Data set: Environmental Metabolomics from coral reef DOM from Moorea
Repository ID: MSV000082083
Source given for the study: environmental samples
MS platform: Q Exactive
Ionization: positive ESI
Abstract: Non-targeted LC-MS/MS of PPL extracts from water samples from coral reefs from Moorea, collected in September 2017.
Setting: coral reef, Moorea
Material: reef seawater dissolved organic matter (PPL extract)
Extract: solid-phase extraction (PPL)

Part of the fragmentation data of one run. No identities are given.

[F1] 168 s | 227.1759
#1 100.112=999
#2 209.165=305
#3 227.176=427

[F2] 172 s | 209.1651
#1 82.065=144
#2 83.086=230
#3 100.112=922
#4 110.060=139
#5 127.087=124
#6 139.087=248
#7 164.107=40
#8 209.165=999

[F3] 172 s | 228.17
#1 83.086=44
#2 100.112=999
#3 101.115=908
#4 210.168=606

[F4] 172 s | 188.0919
#1 82.029=50
#2 86.060=181
#3 96.045=170
#4 114.055=412
#5 128.071=999
#6 146.081=892
#7 156.066=429
#8 188.092=113

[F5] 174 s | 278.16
#1 83.086=47
#2 86.060=178
#3 104.071=999
#4 122.081=99
#5 260.149=78

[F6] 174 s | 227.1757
#1 100.112=999
#2 209.165=341
#3 227.176=508

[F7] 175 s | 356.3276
#1 130.159=999
#2 160.076=109
#3 188.071=45
#4 252.123=350

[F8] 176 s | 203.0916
#1 87.044=217
#2 101.060=999
#3 115.039=193
#4 125.060=64
#5 129.055=572
#6 143.071=91
#7 171.065=54
#8 203.092=272

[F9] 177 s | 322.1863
#1 86.060=44
#2 95.086=88
#3 97.101=41
#4 104.071=869
#5 122.081=69
#6 140.107=224
#7 152.107=62
#8 158.118=175
#9 170.118=432
#10 172.134=442
#11 184.134=167
#12 218.139=91
#13 230.139=317
#14 244.155=65
#15 256.155=41
#16 276.181=999
#17 304.121=61
#18 304.178=58

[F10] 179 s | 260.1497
#1 81.070=53
#2 86.060=55
#3 87.044=23
#4 96.081=174
#5 100.112=34
#6 101.116=21
#7 104.071=38
#8 112.112=26
#9 114.092=28
#10 124.076=239
#11 125.060=21
#12 142.087=166
#13 156.102=59
#14 194.119=30
#15 200.092=31
#16 228.123=140
#17 242.137=46
#18 260.150=999

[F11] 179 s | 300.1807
#1 86.060=24
#2 87.044=30
#3 89.060=69
#4 99.044=18
#5 116.071=269
#6 117.055=102
#7 133.086=48
#8 144.066=38
#9 146.081=48
#10 197.079=17
#11 222.077=15
#12 236.092=17
#13 240.160=15
#14 254.102=16
#15 282.099=22
#16 283.118=17
#17 283.176=28
#18 300.182=999

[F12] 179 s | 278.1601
#1 86.060=181
#2 104.071=999
#3 122.081=94
#4 260.149=81
#5 278.161=278

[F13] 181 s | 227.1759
#1 83.086=40
#2 100.112=999
#3 209.165=327
#4 227.176=501

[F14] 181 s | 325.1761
#1 108.081=104
#2 124.076=152
#3 136.076=999
#4 153.103=675
#5 155.071=154
#6 173.096=95
#7 190.123=90
#8 218.118=237
#9 247.146=70
#10 250.144=128
#11 262.107=73
#12 278.139=453
#13 279.136=76
#14 293.113=105
#15 307.128=249
#16 307.166=187
#17 308.114=118
#18 325.178=779

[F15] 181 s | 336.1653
#1 88.076=560
#2 90.055=186
#3 98.060=154
#4 101.060=161
#5 102.055=665
#6 104.071=669
#7 111.044=139
#8 112.076=181
#9 116.071=999
#10 128.071=153
#11 129.055=159
#12 142.086=239
#13 158.081=278
#14 172.097=387
#15 176.092=335
#16 190.108=536
#17 318.155=394
#18 319.129=150

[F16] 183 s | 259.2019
#1 100.112=739
#2 111.044=61
#3 117.139=71
#4 209.165=184
#5 210.149=46
#6 227.176=93
#7 259.202=999

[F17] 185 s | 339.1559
#1 124.076=39
#2 159.081=36
#3 187.112=36
#4 201.091=36
#5 229.087=38
#6 261.122=36
#7 275.094=43
#8 275.134=35
#9 279.134=38
#10 289.118=77
#11 293.116=42
#12 293.148=45
#13 303.134=207
#14 307.129=154
#15 321.106=107
#16 321.145=375
#17 322.131=83
#18 339.156=999

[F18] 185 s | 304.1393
#1 97.065=85
#2 104.071=106
#3 132.066=86
#4 206.081=85
#5 212.092=93
#6 223.097=125
#7 224.092=160
#8 226.107=83
#9 236.093=90
#10 238.108=173
#11 251.092=120
#12 254.102=107
#13 258.130=80
#14 268.118=107
#15 269.102=146
#16 272.111=102
#17 286.128=999
#18 287.112=88

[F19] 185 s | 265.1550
#1 219.150=132
#2 229.135=41
#3 247.110=26
#4 247.145=535
#5 265.155=999

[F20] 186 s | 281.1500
#1 95.049=23
#2 99.044=42
#3 145.101=24
#4 147.081=25
#5 161.096=23
#6 175.076=25
#7 189.104=95
#8 203.120=48
#9 217.087=25
#10 221.131=30
#11 231.114=43
#12 235.146=59
#13 236.127=26
#14 249.124=95
#15 263.106=46
#16 263.139=552
#17 264.124=50
#18 281.150=999

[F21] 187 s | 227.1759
#1 100.112=999
#2 209.165=354
#3 227.176=561

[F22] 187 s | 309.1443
#1 134.060=56
#2 160.076=84
#3 162.091=93
#4 202.123=120
#5 218.118=74
#6 230.118=172
#7 246.113=56
#8 247.145=271
#9 248.129=98
#10 263.139=94
#11 264.124=55
#12 265.155=537
#13 277.118=125
#14 291.097=53
#15 291.134=304
#16 291.170=57
#17 292.116=96
#18 309.145=999

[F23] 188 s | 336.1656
#1 87.044=45
#2 88.076=340
#3 90.055=322
#4 98.060=106
#5 101.060=98
#6 102.055=999
#7 104.071=306
#8 111.044=81
#9 112.076=115
#10 116.071=672
#11 128.071=180
#12 129.055=92
#13 130.086=59
#14 142.087=120
#15 158.082=323
#16 172.097=238
#17 176.092=429
#18 190.108=349

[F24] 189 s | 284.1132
#1 89.060=160
#2 99.044=106
#3 107.086=144
#4 124.076=80
#5 133.086=138
#6 134.081=99
#7 138.092=107
#8 150.102=88
#9 152.108=102
#10 192.102=235
#11 210.149=81
#12 220.097=134
#13 238.108=280
#14 239.150=107
#15 252.124=85
#16 266.102=999
#17 266.151=178
#18 284.113=592

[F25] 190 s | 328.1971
#1 89.060=89
#2 99.044=229
#3 143.071=999
#4 187.097=102
#5 275.149=260

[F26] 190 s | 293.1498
#1 89.060=20
#2 99.044=57
#3 119.086=18
#4 122.060=23
#5 124.076=25
#6 136.076=24
#7 138.092=18
#8 143.071=177
#9 206.105=79
#10 231.150=21
#11 243.113=28
#12 247.148=30
#13 248.129=24
#14 261.124=62
#15 275.103=43
#16 275.140=158
#17 276.124=29
#18 293.151=999

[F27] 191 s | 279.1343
#1 147.092=999
#2 149.024=47
#3 261.124=125
#4 279.135=518

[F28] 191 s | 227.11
#1 83.086=30
#2 100.112=738
#3 165.087=32
#4 181.082=42
#5 192.070=70
#6 198.108=84
#7 209.097=161
#8 209.165=245
#9 227.107=999

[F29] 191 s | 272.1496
#1 83.049=21
#2 100.112=57
#3 106.065=21
#4 150.092=172
#5 168.102=136
#6 180.102=21
#7 194.081=22
#8 212.093=26
#9 226.107=32
#10 227.108=22
#11 227.176=93
#12 236.130=20
#13 240.088=24
#14 240.123=40
#15 254.102=26
#16 254.139=500
#17 272.147=999

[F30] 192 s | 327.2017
#1 89.060=999
#2 133.086=580
#3 177.113=109
#4 327.199=129

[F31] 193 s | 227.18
#1 100.112=999
#2 165.087=42
#3 181.082=57
#4 192.070=77
#5 198.108=111
#6 209.097=195
#7 209.165=334

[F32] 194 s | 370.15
#1 220.134=67
#2 234.113=413
#3 243.102=59
#4 248.128=248
#5 266.139=999
#6 271.097=66
#7 289.108=123
#8 306.099=61
#9 306.135=67
#10 307.117=98
#11 317.103=82
#12 317.139=74
#13 334.130=75
#14 335.115=183
#15 338.125=75
#16 352.104=94
#17 352.140=139
#18 353.123=159

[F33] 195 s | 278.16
#1 86.060=156
#2 104.071=999
#3 111.081=57
#4 122.081=68
#5 143.071=47
#6 260.150=48

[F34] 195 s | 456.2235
#1 329.139=49
#2 334.165=99
#3 347.113=54
#4 352.176=586
#5 357.097=58
#6 357.134=60
#7 375.105=102
#8 375.146=75
#9 385.129=68
#10 393.120=64
#11 403.094=104
#12 403.149=100
#13 421.106=180
#14 421.157=74
#15 438.141=58
#16 439.117=133
#17 447.347=57
#18 456.227=999

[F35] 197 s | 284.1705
#1 89.060=176
#2 117.055=999
#3 133.086=156
#4 161.081=56
#5 267.144=214

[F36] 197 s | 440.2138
#1 81.034=175
#2 98.060=75
#3 99.044=90
#4 102.055=747
#5 104.071=148
#6 111.044=135
#7 117.055=113
#8 122.081=84
#9 128.071=77
#10 158.081=182
#11 174.077=103
#12 194.102=100
#13 262.128=112
#14 280.140=195
#15 336.163=83
#16 405.116=108
#17 423.131=110
#18 440.214=999

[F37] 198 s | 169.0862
#1 81.070=108
#2 95.049=88
#3 97.029=52
#4 109.029=48
#5 109.065=341
#6 111.044=999
#7 123.081=168
#8 141.055=56
#9 151.076=141
#10 169.086=695

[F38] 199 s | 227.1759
#1 100.112=999
#2 167.071=108
#3 181.086=55
#4 209.165=330
#5 227.176=507

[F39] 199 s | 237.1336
#1 87.044=224
#2 89.060=118
#3 99.044=999
#4 117.055=61
#5 131.070=61
#6 133.086=42
#7 205.107=67

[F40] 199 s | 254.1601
#1 87.044=201
#2 89.060=121
#3 99.044=999
#4 117.055=65
#5 131.070=104
#6 133.086=68
#7 205.107=236
#8 237.133=233

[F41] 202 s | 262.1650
#1 95.086=41
#2 101.060=43
#3 104.071=999
#4 184.134=75
#5 262.164=536

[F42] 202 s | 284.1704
#1 87.044=57
#2 89.060=172
#3 117.055=999
#4 133.086=164
#5 161.081=63
#6 267.144=259

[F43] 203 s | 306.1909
#1 222.149=123
#2 274.146=46
#3 288.181=999

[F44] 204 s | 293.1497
#1 150.091=30
#2 229.135=62
#3 233.130=52
#4 247.146=69
#5 257.130=32
#6 258.113=43
#7 261.124=50
#8 275.139=695
#9 276.123=52
#10 293.150=999

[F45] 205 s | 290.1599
#1 86.060=67
#2 104.071=491
#3 126.092=62
#4 230.139=283
#5 240.123=115
#6 258.135=41
#7 262.165=999
#8 272.146=121

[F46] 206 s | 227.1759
#1 83.086=41
#2 100.112=999
#3 209.165=336
#4 227.176=479

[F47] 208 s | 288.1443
#1 85.029=52
#2 88.039=53
#3 104.071=47
#4 110.060=51
#5 124.076=98
#6 152.071=527
#7 166.087=77
#8 184.097=450
#9 196.097=82
#10 235.097=45
#11 238.107=95
#12 253.108=90
#13 256.118=262
#14 256.155=181
#15 270.134=999
#16 270.169=84
#17 271.118=54
#18 288.146=803

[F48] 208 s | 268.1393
#1 87.044=999
#2 89.060=153
#3 99.044=666
#4 103.039=160
#5 103.075=170
#6 117.055=390
#7 131.070=380
#8 133.086=59
#9 161.081=104
#10 169.050=58
#11 173.081=232
#12 191.092=226
#13 193.107=75
#14 205.107=53
#15 219.123=155
#16 250.107=72
#17 250.183=52
#18 251.113=108

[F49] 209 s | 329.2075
#1 93.070=47
#2 97.065=41
#3 107.086=59
#4 165.138=44
#5 193.134=311
#6 196.170=999
#7 203.107=41
#8 205.086=50
#9 219.103=46
#10 225.160=803
#11 247.096=50
#12 265.109=55
#13 297.146=77
#14 297.181=716
#15 311.198=60
#16 329.210=878

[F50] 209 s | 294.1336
#1 230.118=185
#2 248.128=95
#3 276.123=999
#4 294.133=666

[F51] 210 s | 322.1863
#1 81.070=55
#2 98.097=41
#3 102.055=46
#4 104.071=547
#5 126.091=249
#6 138.092=47
#7 140.107=59
#8 158.118=442
#9 170.118=503
#10 186.113=43
#11 198.113=55
#12 202.144=63
#13 218.139=187
#14 230.139=325
#15 256.154=60
#16 262.165=679
#17 304.177=50
#18 322.186=999

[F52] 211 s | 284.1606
#1 89.060=40
#2 117.055=42
#3 133.086=36
#4 156.077=43
#5 163.076=33
#6 170.093=84
#7 204.150=21
#8 222.161=30
#9 224.164=31
#10 238.108=26
#11 240.134=24
#12 240.172=23
#13 248.142=51
#14 252.087=20
#15 252.133=29
#16 266.106=43
#17 266.151=232
#18 284.160=999

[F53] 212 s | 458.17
#1 257.118=282
#2 285.114=311
#3 299.091=291
#4 313.110=388
#5 331.118=382
#6 341.102=310
#7 345.098=403
#8 359.113=673
#9 363.108=305
#10 377.125=817
#11 387.107=355
#12 387.146=287
#13 395.137=405
#14 405.115=678
#15 405.158=280
#16 423.127=999
#17 441.139=487
#18 447.348=317

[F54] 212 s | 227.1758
#1 100.112=999
#2 167.070=53
#3 209.165=373
#4 227.176=608

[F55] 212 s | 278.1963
#1 97.101=49
#2 100.076=33
#3 104.071=39
#4 125.096=45
#5 126.128=36
#6 142.086=43
#7 142.123=111
#8 154.123=210
#9 174.149=122
#10 183.102=84
#11 186.149=795
#12 212.165=123
#13 228.123=32
#14 242.175=43
#15 260.129=72
#16 260.186=184
#17 278.198=999

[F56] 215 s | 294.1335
#1 230.118=178
#2 248.128=105
#3 276.123=999
#4 294.133=884

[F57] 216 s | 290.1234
#1 82.065=40
#2 94.029=51
#3 126.055=241
#4 144.066=62
#5 152.071=42
#6 186.076=760
#7 230.103=999
#8 290.123=265

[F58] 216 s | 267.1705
#1 75.044=47
#2 89.060=324
#3 99.044=47
#4 101.060=102
#5 103.075=62
#6 111.044=186
#7 125.060=67
#8 129.055=156
#9 133.086=81
#10 139.039=97
#11 143.070=154
#12 185.081=52
#13 203.155=71
#14 221.131=56
#15 231.150=348
#16 249.124=72
#17 249.160=231
#18 267.170=999

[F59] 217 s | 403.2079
#1 86.060=12
#2 89.060=11
#3 94.065=18
#4 99.055=9
#5 103.039=15
#6 104.071=7
#7 129.066=18
#8 133.086=8
#9 147.077=125
#10 161.097=12
#11 241.119=26
#12 259.129=148
#13 273.145=174
#14 350.132=9
#15 385.198=7
#16 403.208=999

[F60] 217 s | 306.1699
#1 96.081=72
#2 143.086=11
#3 173.060=12
#4 205.086=18
#5 214.087=21
#6 228.139=44
#7 239.091=10
#8 253.108=12
#9 256.134=69
#10 260.165=32
#11 262.179=32
#12 270.149=10
#13 271.118=11
#14 274.034=15
#15 274.144=114
#16 288.125=22
#17 288.160=101
#18 306.169=999

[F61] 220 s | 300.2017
#1 87.044=999
#2 131.070=201
#3 219.123=291
#4 237.133=87

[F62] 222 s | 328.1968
#1 89.060=268
#2 117.055=999
#3 133.086=158
#4 161.081=76
#5 177.112=54
#6 311.170=153

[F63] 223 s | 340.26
#1 96.081=195
#2 113.107=95
#3 114.091=204
#4 209.165=504
#5 226.192=55
#6 227.176=219
#7 322.129=52
#8 322.249=999
#9 340.259=905

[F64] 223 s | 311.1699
#1 89.060=293
#2 117.055=999
#3 133.086=117

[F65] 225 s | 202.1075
#1 96.044=132
#2 100.039=168
#3 100.076=96
#4 114.055=121
#5 128.071=270
#6 142.050=50
#7 142.086=999
#8 156.066=106
#9 160.097=699
#10 170.081=317
#11 202.108=128

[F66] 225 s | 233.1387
#1 83.049=61
#2 89.060=999
#3 127.076=525
#4 133.086=539
#5 233.137=146

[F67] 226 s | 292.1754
#1 86.060=177
#2 104.071=999
#3 122.081=107
#4 165.087=47
#5 274.165=88
#6 292.177=238

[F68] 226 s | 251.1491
#1 89.060=999
#2 101.060=78
#3 127.076=349
#4 133.086=779
#5 233.139=305

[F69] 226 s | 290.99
#1 103.054=51
#2 104.062=72
#3 131.049=217
#4 132.057=127
#5 133.065=80
#6 149.060=243
#7 163.076=116
#8 164.083=999
#9 290.988=44

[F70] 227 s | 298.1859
#1 87.044=342
#2 89.060=233
#3 99.044=999
#4 117.055=148
#5 131.070=156
#6 133.086=113
#7 161.081=143
#8 249.133=130
#9 281.159=178

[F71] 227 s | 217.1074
#1 83.049=234
#2 97.065=91
#3 101.060=90
#4 111.044=999
#5 115.075=262
#6 123.080=59
#7 129.055=374
#8 143.070=167
#9 161.081=90
#10 217.107=304

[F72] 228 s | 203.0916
#1 83.049=284
#2 97.065=46
#3 101.060=641
#4 111.044=999
#5 123.081=57
#6 125.060=100
#7 129.055=515
#8 143.070=58
#9 147.065=136
#10 157.086=61
#11 203.092=472

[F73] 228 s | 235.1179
#1 83.049=175
#2 86.097=41
#3 97.065=96
#4 101.060=60
#5 111.044=999
#6 115.075=604
#7 129.055=365
#8 143.070=355
#9 161.081=231
#10 203.092=64
#11 217.107=289

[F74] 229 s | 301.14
#1 95.049=150
#2 99.044=247
#3 100.048=172
#4 101.060=279
#5 109.065=141
#6 125.060=196
#7 129.055=325
#8 135.081=171
#9 137.060=186
#10 159.081=125
#11 161.097=228
#12 173.093=432
#13 177.089=175
#14 205.086=183
#15 215.119=175
#16 241.119=795
#17 265.107=170
#18 269.114=999
